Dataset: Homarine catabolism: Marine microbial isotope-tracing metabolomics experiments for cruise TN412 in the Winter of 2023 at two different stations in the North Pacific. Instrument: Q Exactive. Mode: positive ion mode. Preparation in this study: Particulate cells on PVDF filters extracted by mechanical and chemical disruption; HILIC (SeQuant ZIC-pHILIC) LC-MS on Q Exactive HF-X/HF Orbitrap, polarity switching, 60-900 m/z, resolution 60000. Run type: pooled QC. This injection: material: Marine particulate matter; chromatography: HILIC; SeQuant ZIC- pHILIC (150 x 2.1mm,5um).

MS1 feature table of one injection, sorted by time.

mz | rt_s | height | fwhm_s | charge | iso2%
363.216 | 102 | 3.6e4 | 8 | - | -
119.050 | 102 | 3.1e4 | 11 | - | -
326.197 | 103 | 1.1e5 | 12 | - | -
73.066 | 103 | 1.1e5 | 9 | - | -
279.159 | 103 | 1.1e5 | 15 | - | -
370.259 | 103 | 8.7e4 | 26 | - | -
398.290 | 103 | 7.6e4 | 20 | - | -
281.139 | 103 | 7.4e4 | 13 | - | -
253.144 | 103 | 6.8e4 | 12 | - | -
216.196 | 103 | 6.3e4 | 11 | - | -
389.194 | 103 | 3.4e4 | 28 | - | -
480.244 | 103 | 3.3e4 | 7 | - | -
177.128 | 103 | 3.2e4 | 12 | - | -
171.149 | 104 | 2.3e5 | 19 | - | -
246.243 | 104 | 2.3e5 | 21 | - | -
221.170 | 104 | 1.3e5 | 29 | 2 | -
321.155 | 104 | 1.2e5 | 8 | - | -
476.307 | 104 | 1.1e5 | 16 | - | -
184.170 | 104 | 9.2e4 | 17 | - | -
149.117 | 104 | 8.6e4 | 7 | - | -
330.228 | 104 | 8.4e4 | 7 | - | -
324.217 | 104 | 7.4e4 | 25 | - | -
97.065 | 104 | 6.7e4 | 20 | - | -
155.107 | 104 | 6.5e4 | 23 | - | -
375.215 | 104 | 5.2e4 | 15 | - | -
327.217 | 104 | 5.0e4 | 12 | - | -
275.126 | 104 | 4.8e4 | 12 | - | -
426.249 | 104 | 4.8e4 | 29 | - | -
506.260 | 104 | 4.2e4 | 10 | - | -
215.077 | 104 | 4.2e4 | 12 | - | -
274.201 | 104 | 3.9e4 | 23 | - | -
303.121 | 104 | 3.8e4 | 14 | - | -
286.202 | 104 | 3.6e4 | 10 | - | -
464.250 | 104 | 3.4e4 | 12 | - | -
249.149 | 104 | 3.4e4 | 9 | - | -
141.114 | 104 | 3.0e4 | 8 | - | -
494.259 | 104 | 2.9e4 | 9 | - | -
196.170 | 105 | 2.0e5 | 15 | - | -
121.065 | 105 | 1.7e5 | 14 | - | -
432.281 | 105 | 1.6e5 | 15 | 1 | -
328.197 | 105 | 1.6e5 | 10 | - | -
372.223 | 105 | 9.4e4 | 9 | - | -
308.171 | 105 | 8.7e4 | 7 | - | -
109.102 | 105 | 6.1e4 | 32 | - | -
336.202 | 105 | 5.5e4 | 9 | - | -
183.102 | 105 | 5.3e4 | 16 | - | -
364.248 | 105 | 5.1e4 | 9 | - | -
194.154 | 105 | 4.9e4 | 15 | - | -
294.155 | 105 | 4.0e4 | 9 | - | -
284.187 | 105 | 3.9e4 | 21 | - | -
246.170 | 105 | 3.7e4 | 17 | - | -
144.138 | 105 | 3.3e4 | 7 | - | -
216.095 | 105 | 3.1e4 | 60 | - | -
435.182 | 105 | 3.0e4 | 11 | - | -
141.091 | 105 | 2.9e4 | 10 | - | -
99.092 | 105 | 2.4e5 | 7 | - | -
93.070 | 105 | 1.9e5 | 156 | - | -
156.138 | 105 | 8.9e4 | 10 | - | -
238.201 | 105 | 5.4e4 | 11 | - | -
267.123 | 105 | 5.4e4 | 10 | - | -
389.258 | 105 | 4.4e4 | 13 | - | -
283.139 | 105 | 3.0e4 | 8 | - | -
101.071 | 106 | 1.5e5 | 4 | - | -
102.067 | 106 | 5.5e4 | 4 | - | -
169.122 | 106 | 4.5e4 | 19 | - | -
261.149 | 106 | 4.0e4 | 18 | - | -
394.207 | 106 | 3.2e4 | 9 | - | -
311.170 | 106 | 3.1e4 | 6 | - | -
422.239 | 107 | 9.1e4 | 10 | - | -
215.126 | 107 | 3.8e4 | 13 | - | -
197.173 | 107 | 3.1e4 | 12 | - | -
269.139 | 107 | 3.1e4 | 12 | - | -
388.254 | 108 | 2.6e5 | 13 | - | -
193.144 | 108 | 1.2e5 | 7 | - | -
279.171 | 108 | 1.1e5 | 12 | - | -
327.201 | 108 | 8.5e4 | 10 | - | -
312.181 | 108 | 8.1e4 | 10 | - | -
122.097 | 108 | 3.6e4 | 25 | - | -
186.149 | 108 | 3.2e4 | 6 | - | -
112.200 | 108 | 3.2e4 | 25 | - | -
125.090 | 108 | 3.2e4 | 15 | - | -
135.102 | 109 | 1.0e5 | 8 | - | -
289.126 | 109 | 9.1e4 | 9 | - | -
270.170 | 109 | 5.1e4 | 9 | - | -
272.186 | 109 | 4.4e4 | 33 | - | -
105.045 | 109 | 3.9e4 | 8 | - | -
190.032 | 109 | 3.6e4 | 8 | - | -
716.830 | 110 | 4.5e4 | 11 | - | -
210.170 | 110 | 3.9e4 | 9 | - | -
420.146 | 110 | 3.4e4 | 21 | - | -
131.118 | 110 | 3.1e4 | 13 | - | -
313.143 | 110 | 3.1e4 | 11 | - | -
126.092 | 110 | 3.0e4 | 16 | - | -
245.186 | 111 | 1.8e5 | 11 | - | -
117.055 | 111 | 1.3e5 | 8 | - | -
171.138 | 111 | 1.2e5 | 11 | - | -
532.297 | 111 | 5.1e4 | 10 | - | -
262.238 | 111 | 4.2e4 | 31 | - | -
225.112 | 111 | 4.1e4 | 9 | - | -
158.118 | 111 | 3.8e4 | 24 | - | -
304.176 | 111 | 3.6e4 | 12 | - | -
112.051 | 111 | 3.5e4 | 7 | - | -
396.802 | 111 | 3.2e4 | 25 | - | -
312.202 | 112 | 2.0e5 | 9 | 1 | 50
67.055 | 112 | 7.2e4 | 119 | - | -
291.121 | 112 | 5.0e4 | 18 | - | -
112.421 | 112 | 4.8e4 | 16 | - | -
215.176 | 112 | 4.2e4 | 9 | - | -
280.175 | 112 | 3.5e4 | 13 | - | -
91.042 | 112 | 3.2e4 | 44 | - | -
343.296 | 113 | 6.0e4 | 37 | - | -
376.197 | 113 | 5.4e4 | 12 | - | -
369.135 | 113 | 4.3e4 | 21 | - | -
267.168 | 113 | 4.3e4 | 8 | - | -
208.170 | 113 | 4.1e4 | 14 | - | -
276.181 | 113 | 3.8e4 | 16 | - | -
328.233 | 114 | 5.1e4 | 8 | - | -
185.118 | 114 | 4.1e4 | 12 | - | -
248.222 | 114 | 3.4e4 | 19 | - | -
266.173 | 115 | 8.1e4 | 7 | - | -
180.175 | 115 | 4.1e4 | 7 | - | -
105.045 | 115 | 3.6e4 | 6 | - | -
260.186 | 115 | 3.4e4 | 11 | - | -
213.094 | 115 | 3.0e4 | 16 | - | -
283.175 | 116 | 2.0e5 | 10 | 1 | -
252.991 | 116 | 5.1e4 | 6 | - | -
304.248 | 117 | 6.9e4 | 24 | - | -
154.086 | 117 | 5.2e4 | 12 | - | -
271.238 | 117 | 5.1e4 | 19 | - | -
143.107 | 117 | 4.3e4 | 7 | - | -
292.983 | 117 | 4.1e4 | 6 | - | -
335.979 | 117 | 3.9e4 | 27 | - | -
270.038 | 117 | 3.9e4 | 16 | - | -
223.118 | 117 | 3.3e4 | 7 | - | -
277.105 | 117 | 3.3e4 | 8 | - | -
288.290 | 117 | 3.1e4 | 16 | - | -
209.139 | 117 | 3.0e4 | 8 | - | -
334.186 | 118 | 6.5e4 | 7 | - | -
300.181 | 118 | 4.9e4 | 13 | - | -
265.155 | 118 | 4.8e4 | 10 | - | -
116.071 | 118 | 4.4e4 | 29 | - | -
248.186 | 118 | 3.8e4 | 16 | - | -
251.131 | 118 | 3.5e4 | 8 | - | -
188.027 | 118 | 3.4e4 | 16 | - | -
167.107 | 119 | 7.1e4 | 16 | - | -
262.165 | 119 | 3.7e4 | 8 | - | -
180.102 | 119 | 1.2e5 | 8 | - | -
110.072 | 120 | 1.0e5 | 5 | - | -
122.071 | 120 | 9.4e4 | 10 | - | -
186.944 | 120 | 4.0e4 | 21 | - | -
112.062 | 120 | 2.9e4 | 8 | - | -
256.176 | 121 | 2.8e5 | 8 | - | -
246.207 | 121 | 2.4e5 | 13 | - | -
263.143 | 121 | 6.3e4 | 14 | - | -
261.131 | 121 | 4.6e4 | 7 | - | -
274.165 | 121 | 3.3e4 | 12 | - | -
172.133 | 121 | 2.9e4 | 16 | - | -
453.344 | 122 | 2.2e5 | 20 | 1 | -
231.171 | 122 | 1.4e5 | 10 | - | -
284.207 | 122 | 1.2e5 | 7 | - | -
358.234 | 122 | 4.5e4 | 39 | - | -
442.228 | 122 | 4.5e4 | 19 | - | -
520.355 | 122 | 3.9e4 | 16 | - | -
215.088 | 122 | 3.3e4 | 17 | - | -
153.091 | 122 | 3.3e4 | 15 | - | -
112.024 | 123 | 3.5e4 | 23 | - | -
215.077 | 123 | 3.5e4 | 14 | - | -
179.065 | 123 | 3.0e4 | 5 | - | -
336.326 | 123 | 3.0e4 | 19 | - | -
117.091 | 124 | 1.6e5 | 6 | - | -
117.103 | 124 | 5.5e4 | 7 | - | -
173.092 | 124 | 3.1e4 | 7 | - | -
72.045 | 124 | 2.9e4 | 15 | - | -
157.084 | 125 | 2.8e5 | 7 | - | -
212.165 | 125 | 9.5e4 | 8 | - | -
275.233 | 125 | 5.4e4 | 7 | - | -
566.428 | 125 | 3.8e4 | 8 | - | -
247.210 | 125 | 3.5e4 | 11 | - | -
392.288 | 125 | 3.4e4 | 26 | - | -
216.159 | 125 | 3.1e4 | 8 | - | -
154.098 | 126 | 2.9e5 | 5 | - | -
128.082 | 126 | 2.4e5 | 5 | - | -
165.114 | 126 | 2.1e5 | 5 | - | -
109.076 | 126 | 1.9e5 | 4 | - | -
87.056 | 126 | 1.8e5 | 5 | - | -
166.098 | 126 | 1.8e5 | 5 | - | -
123.067 | 126 | 1.5e5 | 7 | - | -
127.087 | 126 | 1.5e5 | 6 | - | -
81.045 | 126 | 1.3e5 | 91 | - | -
232.120 | 126 | 1.2e5 | 5 | - | -
236.113 | 126 | 1.0e5 | 6 | - | -
234.135 | 126 | 9.9e4 | 7 | - | -
96.056 | 126 | 9.4e4 | 7 | - | -
139.087 | 126 | 9.0e4 | 8 | - | -
233.114 | 126 | 8.5e4 | 6 | - | -
230.175 | 126 | 6.1e4 | 9 | - | -
230.140 | 126 | 5.8e4 | 5 | - | -
246.135 | 126 | 5.5e4 | 7 | - | -
282.155 | 126 | 5.1e4 | 9 | - | -
176.128 | 126 | 3.9e4 | 10 | - | -
